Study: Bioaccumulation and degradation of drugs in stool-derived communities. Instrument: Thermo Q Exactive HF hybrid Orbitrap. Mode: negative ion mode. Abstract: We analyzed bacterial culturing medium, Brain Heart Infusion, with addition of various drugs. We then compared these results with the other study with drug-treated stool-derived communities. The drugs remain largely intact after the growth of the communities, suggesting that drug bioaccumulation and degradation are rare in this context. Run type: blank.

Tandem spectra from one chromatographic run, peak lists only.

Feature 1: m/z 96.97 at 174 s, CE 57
78.96 100
96.97 12

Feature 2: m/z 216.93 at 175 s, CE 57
52.59 7
71.89 6
75.92 5
78.96 100
85.70 5
96.97 81
98.00 6
99.92 23
106.41 6
115.97 6
116.93 30
178.90 6
198.92 12
199.85 31
216.85 28

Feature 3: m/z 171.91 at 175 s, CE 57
57.58 7
74.85 8
99.92 100
110.36 7
141.55 8
157.90 7
161.67 7
164.32 8
171.91 26

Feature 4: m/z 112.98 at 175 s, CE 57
68.99 100
112.98 4

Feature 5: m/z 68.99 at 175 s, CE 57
51.81 5
53.85 7
54.66 6
60.89 7
66.56 6
68.99 100

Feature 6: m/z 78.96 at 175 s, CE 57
53.75 2
54.81 2
57.13 2
78.96 100

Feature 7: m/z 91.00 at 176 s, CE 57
51.41 88
51.64 89
51.75 100
56.17 96
59.61 94
59.83 84
69.09 88
74.07 82
76.00 79
76.93 86
77.75 92
79.14 87
79.18 81
79.79 83
81.66 92
81.91 92
87.80 81
91.30 83

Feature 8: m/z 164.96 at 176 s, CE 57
57.72 2
75.83 3
78.96 97
79.26 3
94.85 3
96.97 100

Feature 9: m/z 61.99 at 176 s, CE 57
58.28 2
61.99 100

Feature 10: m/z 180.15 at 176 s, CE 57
78.96 4
138.10 2
138.13 100
163.12 4
179.89 4
180.15 14

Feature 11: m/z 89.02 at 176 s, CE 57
56.05 89
85.01 91
89.02 100

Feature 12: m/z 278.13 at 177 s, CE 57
70.83 10
78.96 73
85.19 11
96.97 100
115.02 10
120.55 10
134.15 11
179.47 10
199.97 10
204.81 10
206.52 10

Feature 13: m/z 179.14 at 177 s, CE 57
52.85 5
78.96 28
136.17 6
137.12 100
178.90 7
179.14 14

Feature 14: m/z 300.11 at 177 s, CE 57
69.00 24
78.96 76
96.97 100
99.48 14
104.10 13
106.20 13
112.04 13
112.99 21
118.48 13
138.13 41
143.48 14
154.31 14
161.18 14
180.15 38
285.54 17
300.11 15

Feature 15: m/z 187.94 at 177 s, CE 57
65.29 13
68.89 12
76.97 14
99.92 100
111.45 12
115.92 44
116.93 30
175.94 14

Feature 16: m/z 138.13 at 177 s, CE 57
58.90 19
121.81 23
137.89 22
138.13 100

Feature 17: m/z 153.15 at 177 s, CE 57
78.96 12
104.99 8
122.90 7
153.15 100

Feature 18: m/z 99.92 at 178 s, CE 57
82.76 11
92.48 11
99.92 100

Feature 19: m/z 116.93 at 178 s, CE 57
99.92 76
116.90 2
116.93 100
116.95 3

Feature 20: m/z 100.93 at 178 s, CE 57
50.22 24
51.46 21
52.74 23
100.93 27
100.93 100

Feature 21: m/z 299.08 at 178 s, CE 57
78.96 95
84.71 65
85.28 54
104.95 68
183.64 67
209.08 88
220.32 66
253.07 57
260.54 65
271.08 100

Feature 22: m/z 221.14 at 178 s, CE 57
54.31 14
61.29 14
62.18 12
73.51 14
76.05 15
89.79 14
131.73 15
141.68 13
153.15 100
198.83 15

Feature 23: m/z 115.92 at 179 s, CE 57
62.33 3
65.15 4
90.52 4
99.92 83
115.92 100
116.07 11

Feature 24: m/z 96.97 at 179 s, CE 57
78.96 100
96.96 2
96.97 11

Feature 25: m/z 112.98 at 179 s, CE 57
68.99 100
112.99 5

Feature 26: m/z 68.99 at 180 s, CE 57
63.77 5
64.13 6
68.99 100

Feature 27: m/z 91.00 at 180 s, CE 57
57.94 26
61.67 28
90.93 100

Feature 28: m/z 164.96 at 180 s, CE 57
57.38 6
66.74 6
71.42 7
73.06 6
78.96 98
81.36 7
94.97 7
96.97 100
118.47 10

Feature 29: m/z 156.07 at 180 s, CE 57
57.54 45
79.15 43
80.30 48
99.50 46
156.07 100

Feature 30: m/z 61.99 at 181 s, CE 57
50.36 1
50.58 2
50.64 1
51.84 1
51.88 1
52.25 1
54.50 1
57.07 1
57.13 1
58.70 1
59.27 1
59.47 2
61.99 100
62.10 1

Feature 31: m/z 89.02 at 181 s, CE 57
57.04 50
62.45 53
66.75 59
89.02 100

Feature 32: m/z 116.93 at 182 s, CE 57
73.03 2
99.92 71
100.92 2
116.91 1
116.93 100
116.95 2

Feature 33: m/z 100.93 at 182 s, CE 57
99.92 100
100.93 6
100.93 14

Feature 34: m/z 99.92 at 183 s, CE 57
53.49 11
99.93 100

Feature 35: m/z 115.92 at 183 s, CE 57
62.88 3
68.76 3
73.34 3
83.98 4
87.44 4
94.62 4
99.92 62
103.17 4
107.69 3
115.92 100
116.07 9

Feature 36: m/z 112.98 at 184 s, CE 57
68.99 100
112.98 5

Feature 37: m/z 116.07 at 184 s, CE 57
58.57 4
62.47 3
85.92 3
99.92 85
103.47 3
115.92 100
116.07 15

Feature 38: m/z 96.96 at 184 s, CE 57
60.39 2
78.96 100
79.96 19
96.96 97
96.97 14

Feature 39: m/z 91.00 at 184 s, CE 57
54.77 69
60.40 61
62.48 64
64.45 64
84.01 79
86.67 66
90.93 100

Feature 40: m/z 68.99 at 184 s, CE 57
68.99 100

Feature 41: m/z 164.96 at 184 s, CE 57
51.82 8
78.96 81
96.96 100
96.97 79
98.45 9
107.70 9
109.12 9
125.59 9
136.94 20

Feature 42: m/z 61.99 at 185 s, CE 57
50.63 2
50.99 2
61.99 100

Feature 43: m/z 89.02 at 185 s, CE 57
54.19 64
56.28 67
58.66 73
65.12 68
72.96 67
80.96 62
89.02 100

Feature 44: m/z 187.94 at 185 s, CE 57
50.86 17
51.08 16
66.92 16
67.47 15
99.92 100
115.92 50
132.90 18
140.91 18
144.13 18
159.88 22
177.75 17

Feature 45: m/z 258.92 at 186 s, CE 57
50.21 49
70.39 61
112.45 60
115.04 52
146.94 100
179.55 58

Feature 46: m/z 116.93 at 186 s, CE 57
73.03 5
73.46 2
89.99 3
99.92 73
103.54 2
110.86 2
116.93 100

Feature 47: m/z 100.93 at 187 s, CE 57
54.37 97
66.70 100
93.80 89

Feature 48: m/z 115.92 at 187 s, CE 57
56.20 25
60.12 21
60.15 21
65.33 22
94.68 20
99.93 82
115.92 100
116.07 73

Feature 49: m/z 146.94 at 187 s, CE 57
53.84 11
61.99 100
72.86 11
77.82 11
81.75 10
83.41 11
87.92 52
93.61 12
102.95 78
103.64 11
123.95 23
138.46 11

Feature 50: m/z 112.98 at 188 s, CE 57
68.99 100
112.98 5

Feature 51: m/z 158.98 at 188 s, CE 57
56.18 8
61.21 8
92.10 9
102.99 47
115.67 9
130.98 100
138.93 9
154.43 11

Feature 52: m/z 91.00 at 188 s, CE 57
62.60 72
81.73 100
82.70 89
90.74 99

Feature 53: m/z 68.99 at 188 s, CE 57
54.24 4
58.48 4
68.99 100

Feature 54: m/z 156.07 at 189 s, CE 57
54.82 49
67.47 41
73.08 41
127.81 41
134.79 53
156.07 100

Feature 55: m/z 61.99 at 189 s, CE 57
61.99 100

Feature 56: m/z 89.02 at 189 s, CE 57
66.59 83
69.13 83
71.07 100
76.00 92
89.02 100

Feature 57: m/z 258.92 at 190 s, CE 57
51.82 50
61.77 54
80.86 57
93.18 62
102.95 100
112.98 100
118.47 70
119.07 58
135.25 66
146.94 88
235.14 68

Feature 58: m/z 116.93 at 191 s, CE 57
51.21 2
54.41 2
61.25 3
62.34 2
70.34 2
73.03 4
86.52 2
93.35 2
94.24 3
99.92 80
116.93 100

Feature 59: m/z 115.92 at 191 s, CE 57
54.79 19
61.24 20
75.93 22
99.93 74
115.92 100
116.07 48

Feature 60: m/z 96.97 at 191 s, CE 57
54.03 3
78.96 100
79.96 3
84.82 3
89.05 4
91.79 3
96.96 13
96.97 13

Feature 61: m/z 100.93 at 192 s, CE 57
61.06 93
62.56 91
80.09 100
85.26 83
99.38 91

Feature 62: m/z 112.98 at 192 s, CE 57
68.99 100
112.98 3

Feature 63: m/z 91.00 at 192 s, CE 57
73.28 98
85.38 100

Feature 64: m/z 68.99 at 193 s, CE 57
65.06 5
68.99 100

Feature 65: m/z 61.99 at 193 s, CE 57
61.99 100

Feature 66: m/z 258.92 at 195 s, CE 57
64.44 55
68.44 53
79.53 56
92.79 58
102.28 59
102.95 100
104.16 51
165.70 53
206.10 61
206.75 66
223.56 65

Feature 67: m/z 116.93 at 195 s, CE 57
73.03 4
85.99 3
97.30 3
99.92 77
116.93 100
116.95 2

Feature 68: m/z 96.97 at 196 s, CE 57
52.13 3
67.88 3
75.19 3
76.72 3
78.96 100
85.20 4
96.96 6
96.97 10

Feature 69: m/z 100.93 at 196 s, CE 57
63.85 87
65.22 99
66.30 85
86.11 100
100.93 98

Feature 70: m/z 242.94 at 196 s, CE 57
50.23 23
58.51 29
63.19 22
70.78 28
118.86 29
118.97 29
119.44 27
146.96 91
154.73 29
170.59 26
174.96 100

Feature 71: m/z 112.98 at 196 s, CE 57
68.99 100
112.98 4

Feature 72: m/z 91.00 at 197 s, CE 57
56.89 94
83.70 100
84.28 81

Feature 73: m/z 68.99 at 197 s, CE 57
50.38 4
51.18 3
53.24 4
54.74 3
55.56 4
55.76 4
55.90 4
56.05 5
56.81 4
57.79 4
59.12 4
60.09 4
61.42 4
63.28 4
63.81 4
66.62 4
67.41 4
68.99 100

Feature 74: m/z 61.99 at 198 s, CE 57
52.29 2
57.72 2
61.99 100
